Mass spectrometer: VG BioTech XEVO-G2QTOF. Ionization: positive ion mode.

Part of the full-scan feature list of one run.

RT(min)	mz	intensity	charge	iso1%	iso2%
0.08	145.955	1.2e2	-	-	-
0.08	184.985	2.2e2	-	-	-
0.08	158.003	1.2e2	-	-	-
0.10	140.991	1.4e2	-	-	-
0.11	184.962	1.4e2	-	-	-
0.12	145.932	2.0e2	-	-	-
0.12	149.928	1.3e2	-	-	-
0.12	107.951	1.4e2	-	-	-
0.13	159.968	2.3e2	-	-	-
0.13	118.940	1.9e2	-	-	-
0.14	223.067	1.9e2	-	-	-
0.15	159.965	3.2e2	-	-	-
0.16	118.943	2.3e2	-	-	-
0.16	184.984	2.1e2	-	-	-
0.16	156.966	2.1e2	-	-	-
0.16	147.929	1.5e2	-	-	-
0.16	161.968	1.4e2	-	-	-
0.19	97.969	2.2e2	-	-	-
0.19	96.961	1.6e2	-	-	-
0.19	182.959	1.4e2	-	-	-
0.20	142.959	2.2e2	-	-	-
0.22	182.985	5.1e2	-	-	-
0.22	145.954	1.7e2	-	-	-
0.23	145.929	2.0e2	-	-	-
0.23	143.963	2.2e2	-	-	-
0.23	161.968	1.3e2	-	-	-
0.24	171.988	1.5e2	-	-	-
0.24	159.967	3.7e2	-	-	-
0.25	171.998	1.4e2	-	-	-
0.25	112.955	1.2e2	-	-	-
0.26	145.933	1.7e2	-	-	-
0.26	89.937	1.2e2	-	-	-
0.27	136.949	1.4e2	-	-	-
0.27	113.965	3.9e2	-	-	-
0.27	117.937	1.2e2	-	-	-
0.28	171.993	1.9e2	-	-	-
0.29	117.930	1.8e2	-	-	-
0.29	142.962	2.2e2	-	-	-
0.30	135.942	2.5e2	-	-	-
0.30	97.967	1.4e2	-	-	-
0.32	156.963	1.7e2	-	-	-
0.35	159.969	2.4e2	-	-	-
0.36	145.926	2.0e2	-	-	-
0.37	142.961	2.2e2	-	-	-
0.38	143.958	3.0e2	-	-	-
0.38	107.948	1.8e2	-	-	-
0.39	97.969	2.5e2	-	-	-
0.40	156.967	1.9e2	-	-	-
0.40	142.954	1.1e2	-	-	-
0.41	112.958	1.4e2	-	-	-
0.42	182.985	3.9e2	-	-	-
0.42	118.942	3.5e2	-	-	-
0.42	184.981	1.3e2	-	-	-
0.43	107.951	1.8e2	-	-	-
0.43	154.968	1.4e2	-	-	-
0.43	159.965	3.3e2	-	-	-
0.43	145.934	1.7e2	-	-	-
0.43	149.929	1.4e2	-	-	-
0.44	186.983	1.8e2	-	-	-
0.45	145.928	2.0e2	-	-	-
0.45	145.955	1.7e2	-	-	-
0.45	187.958	1.6e2	-	-	-
0.45	146.934	1.5e2	-	-	-
0.46	186.954	6.2e2	-	-	-
0.46	128.951	5.0e2	-	-	-
0.46	117.934	2.0e2	-	-	-
0.46	171.995	1.3e2	-	-	-
0.47	139.963	2.2e2	-	-	-
0.47	97.970	2.3e2	-	-	-
0.48	147.930	1.3e2	-	-	-
0.50	163.937	2.5e2	-	-	-
0.51	159.972	1.3e2	-	-	-
0.51	146.938	1.2e2	-	-	-
0.51	149.933	1.2e2	-	-	-
0.52	113.964	3.4e2	-	-	-
0.54	159.965	3.1e2	-	-	-
0.54	96.960	2.0e2	-	-	-
0.54	97.967	1.7e2	-	-	-
0.55	145.929	2.2e2	-	-	-
0.55	184.985	2.1e2	-	-	-
0.55	118.937	1.6e2	-	-	-
0.56	128.948	3.6e2	-	-	-
0.57	142.963	2.4e2	-	-	-
0.57	117.931	2.2e2	-	-	-
0.57	154.968	1.2e2	-	-	-
0.57	182.984	2.6e2	-	-	-
0.57	107.951	1.9e2	-	-	-
0.58	163.939	3.6e2	-	-	-
0.58	118.944	2.0e2	-	-	-
0.58	187.959	1.2e2	-	-	-
0.59	182.987	3.5e2	-	-	-
0.59	156.965	1.4e2	-	-	-
0.59	145.957	1.4e2	-	-	-
0.62	135.945	4.7e2	1	16	-
0.62	143.959	2.6e2	-	-	-
0.62	96.964	1.2e2	-	-	-
0.63	117.933	2.2e2	-	-	-
0.63	171.995	1.5e2	-	-	-
0.63	158.004	1.3e2	-	-	-
0.63	89.939	1.2e2	-	-	-
0.65	113.960	2.2e2	-	-	-
0.65	139.962	1.7e2	-	-	-
0.65	145.926	1.5e2	-	-	-
0.66	182.983	3.4e2	-	-	-
0.67	159.964	2.6e2	-	-	-
0.67	142.956	1.3e2	-	-	-
0.68	163.944	2.4e2	-	-	-
0.69	163.939	2.6e2	-	-	-
0.69	145.929	1.8e2	-	-	-
0.69	107.948	1.6e2	-	-	-
0.72	94.044	5.6e2	-	-	-
0.74	411.928	6.6e2	-	-	-
0.74	82.537	5.0e2	-	-	-
0.74	123.040	2.6e2	-	-	-
0.76	243.999	6.7e2	-	-	-
0.76	82.014	6.7e2	-	-	-
0.76	66.018	4.6e2	-	-	-
0.76	74.530	2.8e2	-	-	-
0.76	125.985	2.7e2	-	-	-
0.76	70.979	2.2e2	-	-	-
0.76	83.038	1.9e2	-	-	-
0.76	100.022	1.6e2	-	-	-
0.80	982.821	1.5e2	-	-	-
0.88	109.027	6.6e2	-	-	-
0.88	181.072	6.3e2	-	-	-
0.88	184.072	6.1e2	-	-	-
0.89	134.045	5.9e2	-	-	-
0.92	98.983	6.5e2	-	-	-
0.94	287.083	6.6e2	-	-	-
0.94	189.039	6.6e2	-	-	-
0.94	139.037	6.0e2	-	-	-
0.94	117.056	5.7e2	-	-	-
0.94	168.066	5.0e2	-	-	-
0.94	69.034	4.7e2	-	-	-
0.94	476.167	3.2e2	-	-	-
0.94	367.095	3.1e2	-	-	-
0.94	133.051	1.8e2	-	-	-
0.94	87.042	1.5e2	-	-	-
0.94	176.094	1.3e2	-	-	-
0.95	396.032	5.4e2	-	-	-
0.95	199.064	4.5e2	-	-	-
0.95	99.043	4.3e2	-	-	-
0.95	147.064	3.8e2	-	-	-
0.95	166.087	3.7e2	-	-	-
0.95	123.063	3.3e2	-	-	-
0.95	176.127	3.0e2	-	-	-
0.95	576.089	2.6e2	-	-	-
0.95	257.061	1.8e2	-	-	-
0.95	141.016	1.7e2	-	-	-
0.95	476.141	1.2e2	-	-	-
0.97	137.079	6.5e2	-	-	-
0.97	174.077	6.2e2	-	-	-
0.97	426.160	5.6e2	-	-	-
0.97	738.146	5.4e2	-	-	-
0.97	181.052	4.5e2	-	-	-
0.97	382.167	4.0e2	-	-	-
0.97	202.107	3.7e2	-	-	-
0.97	111.045	3.4e2	-	-	-
0.97	143.035	3.0e2	-	-	-
0.97	133.047	2.9e2	-	-	-
0.97	171.029	2.1e2	-	-	-
0.97	70.064	1.5e2	-	-	-
0.97	355.107	1.4e2	-	-	-
0.99	645.160	5.7e2	-	-	-
0.99	160.104	3.9e2	-	-	-
0.99	220.117	3.5e2	-	-	-
0.99	805.189	3.4e2	-	-	-
0.99	172.096	3.4e2	-	-	-
0.99	302.066	3.2e2	-	-	-
0.99	300.054	2.3e2	-	-	-
0.99	177.036	1.8e2	-	-	-
0.99	405.014	1.5e2	-	-	-
0.99	381.039	1.3e2	-	-	-
0.99	664.109	1.2e2	-	-	-
1.00	277.031	6.7e2	-	-	-
1.00	232.153	5.2e2	-	-	-
1.00	275.052	4.2e2	-	-	-
1.00	302.060	3.8e2	-	-	-
1.00	310.091	3.6e2	-	-	-
1.00	261.035	3.2e2	-	-	-
1.00	273.078	2.4e2	-	-	-
1.00	495.021	1.5e2	-	-	-
1.00	352.074	1.4e2	-	-	-
1.02	204.087	6.1e2	-	-	-
1.02	516.997	4.2e2	-	-	-
1.02	463.055	2.3e2	-	-	-
1.02	178.085	1.5e2	-	-	-
1.03	463.062	5.6e2	1	25	-
1.03	275.992	4.4e2	-	-	-
1.03	346.045	3.2e2	-	-	-
1.03	183.048	2.9e2	-	-	-
1.03	179.052	2.5e2	-	-	-
1.03	308.135	1.9e2	-	-	-
1.03	361.042	1.6e2	-	-	-
1.06	228.125	3.0e2	-	-	-
1.06	256.132	1.4e2	-	-	-
1.06	128.018	1.4e2	-	-	-
1.06	143.031	3.8e2	-	-	-
1.06	129.016	3.6e2	-	-	-
1.06	270.125	1.4e2	-	-	-
1.06	233.982	1.3e2	-	-	-
1.07	189.042	5.0e2	-	-	-
1.07	495.010	2.6e2	-	-	-
1.07	216.970	1.5e2	-	-	-
1.08	172.060	6.2e2	-	-	-
1.08	230.993	1.9e2	-	-	-
1.08	210.923	1.7e2	-	-	-
1.08	337.074	1.5e2	-	-	-
1.08	89.024	1.3e2	-	-	-
1.08	143.034	3.2e2	-	-	-
1.08	179.048	3.1e2	-	-	-
1.08	205.952	2.8e2	-	-	-
1.08	161.044	2.7e2	-	-	-
1.08	256.126	2.1e2	-	-	-
1.08	131.034	1.4e2	-	-	-
1.08	153.126	1.2e2	-	-	-
1.09	101.022	2.4e2	-	-	-
1.09	254.967	1.6e2	-	-	-
1.09	179.979	1.5e2	-	-	-
1.09	162.025	1.3e2	-	-	-
1.10	217.950	1.6e2	-	-	-
1.10	202.142	1.2e2	-	-	-
1.10	203.054	1.2e2	-	-	-
1.10	277.935	2.0e2	-	-	-
1.10	202.068	1.6e2	-	-	-
1.11	307.097	2.5e2	-	-	-
1.11	177.956	1.3e2	-	-	-
1.11	305.997	1.2e2	-	-	-
1.12	335.069	5.6e2	-	-	-
1.12	175.022	2.0e2	-	-	-
1.12	241.157	1.6e2	-	-	-
1.12	344.086	1.4e2	-	-	-
1.12	259.962	1.2e2	-	-	-
1.12	205.948	2.6e2	-	-	-
1.12	277.976	2.5e2	-	-	-
1.12	228.121	2.4e2	-	-	-
1.12	101.022	2.2e2	-	-	-
1.12	308.133	2.0e2	-	-	-
1.12	241.070	1.5e2	-	-	-
1.12	321.961	1.3e2	-	-	-
1.13	309.086	2.0e2	-	-	-
1.13	139.040	1.4e2	-	-	-
1.13	244.081	3.9e2	-	-	-
1.13	337.094	2.7e2	-	-	-
1.13	302.069	2.1e2	-	-	-
1.13	138.052	1.2e2	-	-	-
1.14	98.982	2.4e2	-	-	-
1.14	310.089	2.4e2	-	-	-
1.14	264.018	1.3e2	-	-	-
1.14	285.907	1.1e2	-	-	-
1.14	157.014	4.9e2	-	-	-
1.14	307.091	3.0e2	-	-	-
1.14	100.040	1.6e2	-	-	-
1.14	256.090	1.2e2	-	-	-
1.14	174.110	1.1e2	-	-	-
1.15	264.105	2.9e2	-	-	-
1.15	263.047	1.4e2	-	-	-
1.15	197.051	1.2e2	-	-	-
1.15	143.031	2.3e2	-	-	-
1.15	241.074	2.2e2	-	-	-
1.15	113.963	1.8e2	-	-	-
1.16	251.070	2.9e2	-	-	-
1.16	405.009	2.1e2	-	-	-
1.16	172.978	1.4e2	-	-	-
1.16	261.035	1.2e2	-	-	-
1.16	157.011	3.8e2	-	-	-
1.16	160.057	2.3e2	-	-	-
1.16	202.141	1.2e2	-	-	-
1.17	277.031	2.8e2	-	-	-
1.17	118.943	1.3e2	-	-	-
1.17	337.096	1.2e2	-	-	-
1.17	129.016	3.3e2	-	-	-
1.17	72.080	2.4e2	-	-	-
1.17	275.995	2.1e2	-	-	-
1.17	232.118	1.9e2	-	-	-
1.17	151.035	1.7e2	-	-	-
1.17	275.067	1.5e2	-	-	-
1.17	174.115	1.5e2	-	-	-
1.17	308.129	1.3e2	-	-	-
1.18	251.069	3.3e2	-	-	-
1.18	174.078	2.4e2	-	-	-
1.18	367.095	2.0e2	-	-	-
1.18	143.038	1.9e2	-	-	-
1.18	218.103	1.5e2	-	-	-
1.18	158.081	1.3e2	-	-	-
1.18	332.139	1.2e2	-	-	-
1.18	263.053	3.4e2	-	-	-
1.18	220.116	2.0e2	-	-	-
1.18	114.971	1.8e2	-	-	-
1.18	199.067	1.2e2	-	-	-
1.18	127.039	4.2e2	-	-	-
1.18	228.125	2.0e2	-	-	-
1.18	188.086	1.6e2	-	-	-
1.18	210.920	1.5e2	-	-	-
1.18	197.045	1.2e2	-	-	-
1.21	124.038	4.2e2	-	-	-
1.21	174.075	2.7e2	-	-	-
1.21	259.961	2.3e2	-	-	-
1.21	308.134	1.7e2	-	-	-
1.21	217.951	1.6e2	-	-	-
1.21	162.073	2.7e2	-	-	-
1.21	179.052	2.5e2	-	-	-
1.21	110.008	2.3e2	-	-	-
1.21	145.051	2.2e2	-	-	-
1.21	133.049	1.8e2	-	-	-
1.21	142.086	1.6e2	-	-	-
1.22	256.083	5.4e2	-	-	-
1.22	396.038	1.7e2	-	-	-
1.22	210.924	1.6e2	-	-	-
1.22	202.951	5.3e2	-	-	-
1.22	307.099	2.7e2	-	-	-
1.22	309.092	2.2e2	-	-	-
1.22	130.086	1.7e2	-	-	-
1.22	146.166	1.5e2	-	-	-
1.22	156.963	1.3e2	-	-	-
1.22	244.075	1.2e2	-	-	-
1.23	365.085	1.9e2	-	-	-
1.23	146.080	1.8e2	-	-	-
1.23	150.054	1.2e2	-	-	-
1.23	129.054	1.3e2	-	-	-
1.24	143.034	3.0e2	-	-	-
1.24	206.100	1.7e2	-	-	-
1.24	147.028	1.2e2	-	-	-
1.25	277.029	4.0e2	-	-	-
1.25	202.950	3.7e2	-	-	-
1.25	128.950	4.3e2	-	-	-
1.25	344.094	2.6e2	-	-	-
1.25	115.045	1.4e2	-	-	-
1.26	215.139	4.4e2	-	-	-
1.26	277.034	3.8e2	-	-	-
1.26	284.134	2.3e2	-	-	-
1.26	85.030	1.5e2	-	-	-
1.26	84.042	1.4e2	-	-	-
1.26	189.044	2.7e2	-	-	-
1.26	166.089	1.6e2	-	-	-
1.26	130.966	4.7e2	-	-	-
1.26	101.023	2.7e2	-	-	-
1.26	352.045	2.1e2	-	-	-
1.26	161.055	2.0e2	-	-	-
1.26	143.031	1.8e2	-	-	-
1.26	146.164	1.4e2	-	-	-
1.27	168.066	1.2e2	-	-	-
1.27	337.089	6.7e2	-	-	-
1.27	309.105	2.0e2	-	-	-
1.27	204.088	1.8e2	-	-	-
1.27	172.064	1.5e2	-	-	-
1.28	160.061	5.4e2	-	-	-
1.28	240.113	1.9e2	-	-	-
1.28	160.099	1.5e2	-	-	-
1.28	162.111	1.4e2	-	-	-
1.28	153.079	1.3e2	-	-	-
1.28	141.017	1.6e2	-	-	-
1.28	344.126	1.2e2	-	-	-
1.29	166.085	4.9e2	-	-	-
1.29	70.065	3.2e2	-	-	-
1.29	99.044	2.4e2	-	-	-
1.29	157.019	1.9e2	-	-	-
1.30	127.039	2.7e2	-	-	-
1.30	309.086	2.4e2	-	-	-
1.30	101.060	1.5e2	-	-	-
1.30	145.046	1.1e2	-	-	-
1.30	381.073	2.7e2	-	-	-
1.30	645.163	2.3e2	-	-	-
1.30	660.128	1.7e2	1	40	-
1.31	188.056	1.5e2	-	-	-
1.32	110.005	2.8e2	-	-	-
1.32	300.054	2.6e2	-	-	-
1.32	100.036	2.2e2	-	-	-
1.32	201.959	1.5e2	-	-	-
1.32	208.063	1.4e2	-	-	-
1.32	162.115	1.3e2	-	-	-
1.33	82.028	6.6e2	-	-	-
1.33	342.175	3.6e2	-	-	-
1.33	148.061	3.3e2	-	-	-
1.33	142.085	3.0e2	-	-	-
1.33	146.081	2.6e2	-	-	-
1.33	230.985	2.5e2	-	-	-
1.33	172.099	1.8e2	-	-	-
1.33	150.057	5.7e2	-	-	-
1.33	277.034	4.8e2	-	-	-
1.33	241.074	3.5e2	-	-	-
1.33	442.160	3.1e2	-	-	-
1.33	263.022	2.4e2	-	-	-
1.33	133.031	2.0e2	-	-	-
1.33	345.134	1.8e2	-	-	-
1.33	143.035	1.6e2	-	-	-
1.33	524.182	1.5e2	-	-	-
1.33	426.013	1.4e2	-	-	-
1.34	226.071	5.1e2	-	-	-
1.34	344.135	4.7e2	-	-	-
1.34	100.039	4.4e2	-	-	-
1.34	300.044	3.7e2	-	-	-
1.34	182.077	2.8e2	-	-	-
1.34	189.097	2.0e2	-	-	-
1.34	543.065	1.4e2	-	-	-
1.37	175.025	1.4e2	-	-	-
1.38	251.072	6.8e2	-	-	-
1.38	220.117	3.6e2	-	-	-
1.38	393.979	3.1e2	-	-	-
1.38	151.038	1.8e2	-	-	-
